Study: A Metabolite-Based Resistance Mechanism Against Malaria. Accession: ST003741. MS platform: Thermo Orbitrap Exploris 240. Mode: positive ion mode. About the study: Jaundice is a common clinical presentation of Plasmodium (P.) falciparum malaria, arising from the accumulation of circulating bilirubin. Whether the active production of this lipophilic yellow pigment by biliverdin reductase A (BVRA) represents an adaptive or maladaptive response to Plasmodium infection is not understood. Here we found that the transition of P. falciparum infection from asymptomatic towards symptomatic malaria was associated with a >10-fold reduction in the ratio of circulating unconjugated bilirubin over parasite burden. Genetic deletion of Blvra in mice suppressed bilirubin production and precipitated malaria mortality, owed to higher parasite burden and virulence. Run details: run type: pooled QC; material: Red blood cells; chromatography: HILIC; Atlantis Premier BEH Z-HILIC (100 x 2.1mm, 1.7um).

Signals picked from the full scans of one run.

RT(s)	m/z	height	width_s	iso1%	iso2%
933	847.052	1.9e5	7	-	-
933	805.793	1.7e5	13	-	-
933	896.407	1.5e5	9	-	-
933	813.162	1.5e5	8	-	-
933	795.789	1.4e5	8	-	-
933	792.260	1.0e5	6	-	-
933	895.760	1.0e5	10	-	-
934	759.552	5.1e5	6	-	-
934	125.986	3.8e5	176	-	-
934	759.702	2.2e5	11	-	-
934	800.050	2.0e5	11	-	-
934	843.219	1.9e5	37	-	-
934	795.419	1.6e5	8	-	-
934	896.818	1.3e5	10	-	-
934	798.158	3.6e5	20	-	-
934	837.275	2.2e5	8	-	-
934	893.701	1.9e5	23	-	-
934	144.956	1.3e5	48	-	-
934	882.577	1.1e5	4	-	-
935	798.053	3.7e5	8	-	-
935	795.578	2.2e5	14	-	-
935	896.643	2.1e5	14	-	-
935	848.610	1.6e5	10	-	-
935	858.449	1.5e5	8	-	-
935	802.471	1.4e5	9	-	-
935	793.368	1.1e5	7	-	-
936	839.386	2.2e5	14	-	-
936	858.169	1.9e5	11	-	-
936	802.207	1.7e5	7	-	-
936	813.057	1.5e5	9	-	-
936	186.981	1.4e5	143	-	-
936	758.651	1.3e5	8	-	-
937	759.200	4.4e5	6	-	-
937	796.105	3.4e5	5	-	-
937	760.297	1.9e5	12	-	-
937	794.154	1.9e5	6	-	-
937	894.524	1.9e5	20	-	-
937	800.418	1.9e5	6	-	-
937	882.632	1.5e5	10	-	-
937	801.365	1.3e5	12	-	-
937	795.630	1.3e5	8	-	-
937	839.108	1.2e5	6	-	-
938	841.888	4.6e5	11	-	-
938	887.056	2.1e5	6	-	-
938	840.833	2.0e5	11	-	-
938	885.686	1.9e5	32	-	-
938	321.700	1.8e5	9	-	-
938	886.407	1.8e5	12	-	-
938	798.473	1.8e5	25	-	-
938	795.526	1.6e5	15	-	-
938	794.577	1.6e5	22	-	-
938	796.684	1.4e5	11	-	-
939	723.335	2.6e5	18	-	-
939	837.331	2.4e5	19	-	-
939	795.366	1.8e5	19	-	-
939	794.315	1.8e5	21	-	-
939	837.220	1.7e5	31	-	-
939	895.348	9.7e4	14	-	-
940	298.187	4.8e5	7	-	-
940	756.600	2.2e5	37	-	-
940	850.167	1.9e5	29	-	-
940	858.394	1.7e5	6	-	-
941	842.943	2.5e5	27	-	-
941	892.761	1.8e5	20	-	-
941	800.472	1.8e5	7	-	-
941	800.578	1.6e5	9	-	-
941	847.551	1.5e5	9	-	-
942	800.102	3.0e5	16	-	-
942	896.585	2.1e5	8	-	-
942	794.102	2.0e5	25	-	-
942	799.737	1.9e5	9	-	-
942	845.053	1.9e5	8	-	-
943	185.983	5.6e5	158	-	-
943	893.760	2.9e5	19	-	-
943	797.633	2.5e5	8	-	-
943	688.593	2.4e5	14	-	-
943	893.586	2.3e5	17	-	-
943	760.198	2.2e5	19	-	-
943	846.606	2.2e5	7	-	-
943	797.737	2.0e5	10	-	-
943	887.114	1.8e5	21	-	-
943	813.110	1.7e5	6	-	-
943	688.457	1.6e5	11	-	-
943	837.054	1.6e5	16	129	-
943	802.628	1.3e5	8	-	-
943	203.223	1.2e5	33	-	-
944	840.722	4.6e5	16	-	-
944	850.336	4.2e5	33	-	-
944	890.058	3.7e5	10	-	-
944	758.551	3.2e5	8	-	-
944	800.261	2.9e5	12	-	-
944	839.722	2.9e5	6	-	-
944	896.761	2.6e5	21	-	-
944	755.300	2.5e5	7	-	-
944	850.559	2.2e5	15	-	-
944	838.387	2.1e5	7	-	-
944	756.700	2.0e5	10	-	-
944	74.060	1.8e5	245	-	-
944	889.293	1.8e5	8	-	-
944	886.467	1.7e5	7	-	-
